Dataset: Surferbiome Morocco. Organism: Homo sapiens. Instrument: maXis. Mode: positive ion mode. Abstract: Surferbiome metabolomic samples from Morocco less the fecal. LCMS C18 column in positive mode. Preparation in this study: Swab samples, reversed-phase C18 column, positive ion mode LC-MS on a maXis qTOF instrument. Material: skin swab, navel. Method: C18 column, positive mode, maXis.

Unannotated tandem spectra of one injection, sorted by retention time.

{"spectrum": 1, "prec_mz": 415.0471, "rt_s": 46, "peaks": [[134.061,323],[141.965,359],[149.064,999],[153.096,349],[163.077,317],[177.131,333],[272.034,349],[277.722,359],[283.124,333],[317.004,323],[345.170,364],[369.077,323],[370.077,328],[415.048,926]]}

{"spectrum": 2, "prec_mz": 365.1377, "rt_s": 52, "peaks": [[118.097,119],[128.912,109],[144.958,109],[165.086,100],[166.145,107],[167.073,149],[205.086,105],[211.010,115],[233.082,453],[257.097,115],[268.143,107],[312.124,102],[350.069,114],[365.139,999]]}

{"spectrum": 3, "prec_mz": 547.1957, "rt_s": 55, "peaks": [[105.036,45],[188.076,43],[202.143,47],[233.084,190],[234.084,73],[285.101,45],[337.107,999],[338.110,259],[339.109,70],[347.093,52],[365.135,52],[365.196,45],[369.119,43],[387.146,44]]}

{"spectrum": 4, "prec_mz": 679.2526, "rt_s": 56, "peaks": [[225.119,55],[244.954,50],[337.109,590],[337.254,44],[338.110,273],[360.184,47],[365.139,999],[365.186,59],[366.141,245],[369.112,51],[416.123,53],[475.197,45],[507.177,48],[519.128,50]]}

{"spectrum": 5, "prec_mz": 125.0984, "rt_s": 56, "peaks": [[79.059,163],[81.075,166],[84.965,163],[97.100,149],[105.073,210],[107.090,163],[107.098,198],[108.046,172],[109.069,163],[115.045,256],[125.099,999]]}

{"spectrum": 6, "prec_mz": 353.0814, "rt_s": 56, "peaks": [[96.080,366],[114.092,999],[163.078,438],[183.099,509],[191.070,392],[191.186,424],[214.100,411],[219.049,418],[260.109,392],[261.994,379],[267.151,392],[285.182,405],[307.151,372],[319.124,431]]}

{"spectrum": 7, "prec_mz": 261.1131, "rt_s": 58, "peaks": [[75.046,192],[84.049,170],[125.100,159],[130.058,173],[131.072,166],[132.104,420],[142.950,185],[207.065,211],[207.145,159],[209.157,245],[219.050,178],[221.073,166],[243.084,168],[261.112,999]]}

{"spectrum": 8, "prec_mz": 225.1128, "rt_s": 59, "peaks": [[99.051,235],[105.036,191],[114.093,726],[119.049,185],[125.059,182],[127.115,188],[149.106,226],[191.145,173],[204.072,179],[207.100,197],[207.138,217],[209.161,241],[210.065,194],[225.110,999]]}

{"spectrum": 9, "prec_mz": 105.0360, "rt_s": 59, "peaks": [[77.042,251],[105.036,999]]}

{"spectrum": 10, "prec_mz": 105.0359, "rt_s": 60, "peaks": [[77.043,191],[105.036,999]]}

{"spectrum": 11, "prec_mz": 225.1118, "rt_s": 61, "peaks": [[87.048,214],[105.034,210],[114.095,601],[115.079,230],[121.051,204],[131.975,230],[136.939,230],[139.151,214],[147.057,237],[155.105,240],[192.039,270],[204.081,250],[207.148,217],[225.111,999]]}

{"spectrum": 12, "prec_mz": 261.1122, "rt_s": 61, "peaks": [[85.067,148],[97.030,157],[101.062,278],[130.054,274],[132.103,445],[143.110,373],[183.104,157],[197.071,176],[207.143,252],[225.155,274],[242.159,163],[244.149,153],[247.083,142],[261.113,999]]}

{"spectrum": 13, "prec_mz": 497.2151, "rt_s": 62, "peaks": [[185.083,168],[197.082,58],[198.010,66],[209.083,59],[225.110,92],[261.111,78],[299.108,109],[317.130,65],[337.108,999],[338.112,355],[339.112,123],[347.137,91],[365.137,87],[411.114,59]]}

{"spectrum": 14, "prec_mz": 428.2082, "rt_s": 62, "peaks": [[98.982,153],[99.901,185],[114.094,999],[115.097,410],[117.101,161],[149.062,349],[150.070,164],[179.001,159],[183.104,233],[218.148,172],[255.126,164],[265.069,196],[287.122,182],[295.160,172]]}

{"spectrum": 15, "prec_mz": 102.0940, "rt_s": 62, "peaks": [[79.020,276],[80.018,159],[88.026,199],[97.034,204],[102.093,999]]}

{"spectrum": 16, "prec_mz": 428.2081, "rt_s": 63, "peaks": [[114.094,999],[115.097,158],[116.070,116],[149.061,202],[149.096,151],[211.094,147],[225.114,202],[229.115,122],[252.067,120],[269.104,126],[300.109,124],[311.044,120],[369.153,124],[371.130,118]]}

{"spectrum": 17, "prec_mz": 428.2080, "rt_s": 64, "peaks": [[107.092,157],[114.093,999],[115.098,232],[116.068,152],[136.059,179],[149.062,445],[183.102,181],[197.082,152],[202.050,213],[229.040,170],[233.080,155],[282.075,208],[283.074,170],[426.290,152]]}

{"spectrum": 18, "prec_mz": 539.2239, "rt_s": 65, "peaks": [[127.039,132],[149.065,152],[159.106,144],[176.130,136],[208.991,128],[225.113,426],[255.081,120],[271.087,134],[308.116,128],[313.063,128],[337.109,999],[338.107,306],[381.189,156],[423.254,162]]}

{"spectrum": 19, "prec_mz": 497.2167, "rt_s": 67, "peaks": [[133.054,56],[149.065,75],[185.085,194],[195.067,59],[209.082,95],[261.059,91],[294.150,62],[299.112,76],[337.108,999],[338.109,288],[339.113,105],[347.136,94],[365.137,111],[495.233,61]]}

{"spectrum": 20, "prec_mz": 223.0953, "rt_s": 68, "peaks": [[93.070,333],[139.011,349],[142.103,285],[150.030,264],[157.822,344],[158.080,280],[163.118,280],[182.067,312],[192.091,301],[199.024,275],[205.064,291],[206.125,354],[207.076,296],[223.095,999]]}

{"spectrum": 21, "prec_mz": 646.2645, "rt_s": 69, "peaks": [[85.966,82],[132.105,90],[149.062,999],[217.080,104],[239.060,91],[283.020,90],[284.193,87],[315.125,461],[332.151,189],[335.183,99],[337.112,341],[353.089,138],[409.078,83],[543.160,101]]}

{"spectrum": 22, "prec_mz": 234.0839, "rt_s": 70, "peaks": [[91.927,353],[95.047,219],[111.082,288],[112.077,244],[119.088,288],[121.031,283],[122.101,244],[134.951,239],[182.996,214],[199.100,686],[215.067,298],[224.068,283],[224.902,313],[234.085,999]]}

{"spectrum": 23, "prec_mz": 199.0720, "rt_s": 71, "peaks": [[91.058,596],[97.065,733],[139.079,678],[155.075,614],[157.977,660],[164.075,605],[165.094,999],[171.078,559],[171.096,687],[176.014,568],[176.059,559],[181.089,706],[181.114,596],[183.147,861]]}

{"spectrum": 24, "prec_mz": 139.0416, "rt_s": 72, "peaks": [[91.117,188],[93.035,288],[94.973,114],[97.067,206],[97.080,224],[98.958,185],[111.009,178],[111.048,519],[113.964,149],[115.047,57],[121.042,210],[121.975,224],[125.099,149],[139.043,999]]}

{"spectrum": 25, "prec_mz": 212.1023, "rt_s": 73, "peaks": [[105.036,481],[106.041,55],[125.062,43],[145.058,35],[149.063,999],[150.065,197],[151.044,72],[165.055,62],[167.018,41],[167.072,70],[175.147,43],[187.061,39],[195.070,46],[200.074,44]]}

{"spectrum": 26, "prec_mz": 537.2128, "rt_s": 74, "peaks": [[99.083,125],[169.053,92],[223.094,128],[225.110,507],[267.047,98],[302.065,89],[325.164,110],[337.108,999],[337.163,110],[370.124,97],[386.165,92],[405.155,108],[406.112,95],[423.254,100]]}

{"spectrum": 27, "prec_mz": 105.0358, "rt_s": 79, "peaks": [[81.039,229],[84.961,198],[105.036,999]]}

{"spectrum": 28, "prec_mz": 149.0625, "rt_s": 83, "peaks": [[90.078,38],[96.035,32],[105.037,348],[105.081,42],[106.040,68],[109.084,30],[116.970,26],[120.086,20],[126.084,31],[130.965,29],[131.001,31],[132.004,30],[149.063,999]]}

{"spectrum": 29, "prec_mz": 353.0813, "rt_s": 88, "peaks": [[83.092,999],[105.042,999],[114.955,841],[125.097,749],[126.104,723],[143.111,710],[187.101,775],[195.061,749],[198.066,723],[203.082,749],[211.080,855],[216.963,907],[221.126,841],[273.113,749]]}

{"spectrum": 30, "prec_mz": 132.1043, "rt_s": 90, "peaks": [[86.099,615],[87.098,115],[112.016,149],[113.062,129],[113.964,104],[123.080,102],[132.105,999]]}

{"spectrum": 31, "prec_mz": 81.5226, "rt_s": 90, "peaks": [[81.033,999]]}

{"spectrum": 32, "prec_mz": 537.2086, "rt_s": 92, "peaks": [[185.079,65],[190.135,65],[220.157,59],[221.085,57],[223.093,135],[225.112,136],[251.134,58],[267.125,60],[317.025,58],[320.091,63],[337.108,999],[338.111,302],[365.137,132],[435.126,80]]}

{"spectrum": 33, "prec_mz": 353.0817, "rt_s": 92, "peaks": [[127.039,475],[133.092,508],[152.104,483],[163.077,500],[169.087,524],[180.854,655],[184.044,500],[195.064,532],[196.070,500],[223.092,516],[273.064,500],[287.793,524],[351.175,524],[353.082,999]]}

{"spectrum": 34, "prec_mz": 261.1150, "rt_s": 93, "peaks": [[101.061,145],[125.098,110],[133.101,108],[143.076,117],[149.988,113],[166.133,122],[207.107,206],[207.135,163],[214.059,108],[225.121,110],[225.153,163],[242.085,125],[250.055,132],[261.113,999]]}

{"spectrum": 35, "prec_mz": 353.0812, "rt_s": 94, "peaks": [[87.044,393],[127.153,360],[128.045,311],[153.094,317],[195.064,317],[206.088,333],[213.083,311],[263.770,355],[272.266,344],[286.055,399],[293.094,333],[307.255,333],[335.234,333],[353.084,999]]}

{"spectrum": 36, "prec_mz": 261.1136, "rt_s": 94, "peaks": [[97.069,999],[107.053,782],[121.105,758],[124.152,770],[132.105,806],[137.023,710],[140.991,734],[155.006,746],[188.136,734],[189.113,722],[191.106,710],[207.139,734],[216.062,746],[216.138,794]]}

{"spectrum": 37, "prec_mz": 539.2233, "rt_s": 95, "peaks": [[160.990,55],[199.060,86],[206.105,61],[223.098,77],[225.113,220],[247.049,72],[267.124,53],[337.108,999],[338.111,236],[339.137,56],[365.136,139],[365.164,83],[366.144,54],[430.148,63]]}

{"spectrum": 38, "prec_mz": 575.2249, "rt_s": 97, "peaks": [[159.036,130],[220.033,128],[223.109,110],[261.113,187],[272.092,126],[337.107,780],[338.116,203],[365.135,999],[365.174,180],[366.139,318],[385.080,101],[404.139,132],[538.370,98],[552.511,114]]}

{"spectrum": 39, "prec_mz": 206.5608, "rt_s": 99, "peaks": [[101.065,395],[105.037,871],[123.082,999],[146.061,389],[147.117,354],[149.095,349],[155.107,395],[156.997,349],[159.106,424],[160.988,656],[167.036,366],[187.100,470],[195.051,354],[197.057,389]]}

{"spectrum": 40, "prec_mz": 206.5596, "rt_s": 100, "peaks": [[101.996,427],[105.037,717],[111.122,500],[124.088,447],[141.092,473],[141.958,375],[143.071,486],[149.098,414],[151.103,434],[169.092,421],[184.106,368],[193.009,414],[194.067,999],[199.105,453]]}

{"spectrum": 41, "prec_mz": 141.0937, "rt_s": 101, "peaks": [[80.065,159],[85.012,213],[85.067,178],[97.067,213],[98.072,162],[99.084,181],[107.953,261],[113.070,188],[121.971,200],[123.083,245],[125.062,185],[125.096,178],[138.049,235],[141.094,999]]}

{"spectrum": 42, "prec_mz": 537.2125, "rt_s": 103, "peaks": [[160.995,53],[167.113,52],[179.044,64],[209.135,61],[223.054,58],[223.096,64],[225.110,271],[225.143,53],[227.107,52],[247.062,70],[258.968,57],[265.131,60],[337.107,999],[338.111,157]]}

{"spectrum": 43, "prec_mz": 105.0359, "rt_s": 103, "peaks": [[89.032,305],[90.024,356],[105.037,999]]}

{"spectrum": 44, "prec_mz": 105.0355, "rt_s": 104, "peaks": [[85.007,119],[97.032,156],[105.035,999]]}

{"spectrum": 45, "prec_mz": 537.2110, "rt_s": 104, "peaks": [[109.067,44],[203.130,49],[225.112,216],[226.119,56],[239.072,44],[307.105,46],[309.167,48],[325.121,71],[336.995,46],[337.107,999],[338.111,94],[338.167,50],[339.112,53],[365.140,115]]}

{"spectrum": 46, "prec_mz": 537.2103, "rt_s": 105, "peaks": [[136.082,41],[152.843,38],[185.089,64],[223.045,37],[223.093,105],[225.111,73],[241.034,41],[261.128,40],[281.138,40],[295.133,37],[337.107,999],[338.110,103],[339.118,52],[369.111,38]]}

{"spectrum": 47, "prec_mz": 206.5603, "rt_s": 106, "peaks": [[105.034,590],[108.085,483],[125.990,402],[132.091,416],[148.088,436],[169.088,409],[171.109,463],[179.009,382],[186.099,442],[187.031,382],[187.100,999],[196.082,469],[197.014,623],[205.056,490]]}

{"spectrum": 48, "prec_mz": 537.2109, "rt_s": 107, "peaks": [[188.128,73],[221.075,46],[223.094,71],[224.062,45],[225.111,116],[226.119,45],[228.121,58],[232.058,46],[274.225,45],[285.088,61],[337.106,999],[337.148,66],[338.111,303],[339.108,85]]}

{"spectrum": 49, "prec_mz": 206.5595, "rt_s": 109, "peaks": [[86.064,481],[95.109,466],[98.901,436],[123.084,901],[128.123,466],[139.079,353],[149.101,511],[151.079,383],[166.010,496],[169.087,691],[179.001,511],[187.102,999],[188.103,353],[195.052,436]]}

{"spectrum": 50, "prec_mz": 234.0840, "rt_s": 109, "peaks": [[116.985,346],[136.086,416],[139.076,367],[153.805,372],[157.017,356],[177.110,367],[179.046,340],[183.065,351],[185.019,356],[187.104,362],[199.136,448],[201.065,346],[202.058,421],[234.083,999]]}

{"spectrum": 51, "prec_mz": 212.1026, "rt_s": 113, "peaks": [[105.036,340],[106.038,75],[123.054,51],[149.062,999],[149.086,57],[150.064,205],[155.074,74],[159.066,52],[169.126,74],[181.125,55],[182.092,66],[189.067,58],[191.076,47],[195.105,98]]}

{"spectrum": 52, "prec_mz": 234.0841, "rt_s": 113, "peaks": [[124.993,652],[131.052,744],[132.096,744],[149.106,714],[171.104,642],[172.143,703],[174.997,663],[175.082,611],[179.108,611],[195.940,611],[211.071,999],[217.150,734],[223.063,673],[234.086,918]]}

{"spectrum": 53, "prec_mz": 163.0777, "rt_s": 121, "peaks": [[79.960,69],[86.033,107],[105.037,433],[114.975,136],[116.051,88],[129.088,96],[143.057,80],[152.048,100],[152.990,94],[163.079,999]]}

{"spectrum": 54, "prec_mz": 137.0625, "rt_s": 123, "peaks": [[91.055,69],[91.115,112],[94.046,165],[95.058,125],[111.082,183],[113.884,98],[122.037,114],[126.046,247],[126.979,162],[133.983,61],[137.062,999]]}

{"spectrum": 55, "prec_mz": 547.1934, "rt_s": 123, "peaks": [[130.938,44],[149.060,63],[158.122,44],[163.079,95],[164.082,45],[169.092,55],[185.082,106],[187.097,48],[233.080,195],[278.010,46],[335.195,44],[337.107,999],[338.110,221],[365.138,69]]}

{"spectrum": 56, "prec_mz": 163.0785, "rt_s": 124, "peaks": [[79.949,216],[105.036,999],[106.039,230],[109.119,190],[129.095,209],[139.009,190],[139.988,212],[140.070,241],[140.991,146],[142.070,271],[142.181,194],[149.048,300],[154.994,176],[163.080,929]]}

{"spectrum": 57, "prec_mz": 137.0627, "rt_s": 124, "peaks": [[89.948,126],[91.058,163],[91.121,88],[94.074,57],[97.992,121],[110.977,75],[122.039,123],[123.045,139],[137.063,999]]}

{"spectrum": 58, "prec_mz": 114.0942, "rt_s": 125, "peaks": [[85.068,46],[95.114,40],[97.032,59],[97.068,87],[114.095,999]]}

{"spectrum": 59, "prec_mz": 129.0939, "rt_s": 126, "peaks": [[83.089,422],[84.085,451],[88.984,576],[111.083,960],[111.105,663],[125.004,615],[129.093,999]]}

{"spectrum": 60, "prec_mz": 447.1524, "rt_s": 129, "peaks": [[103.041,524],[125.104,348],[127.040,664],[145.054,999],[155.105,335],[187.100,439],[203.116,339],[207.069,434],[231.067,601],[247.087,398],[249.076,579],[252.140,371],[295.076,398],[430.160,384]]}
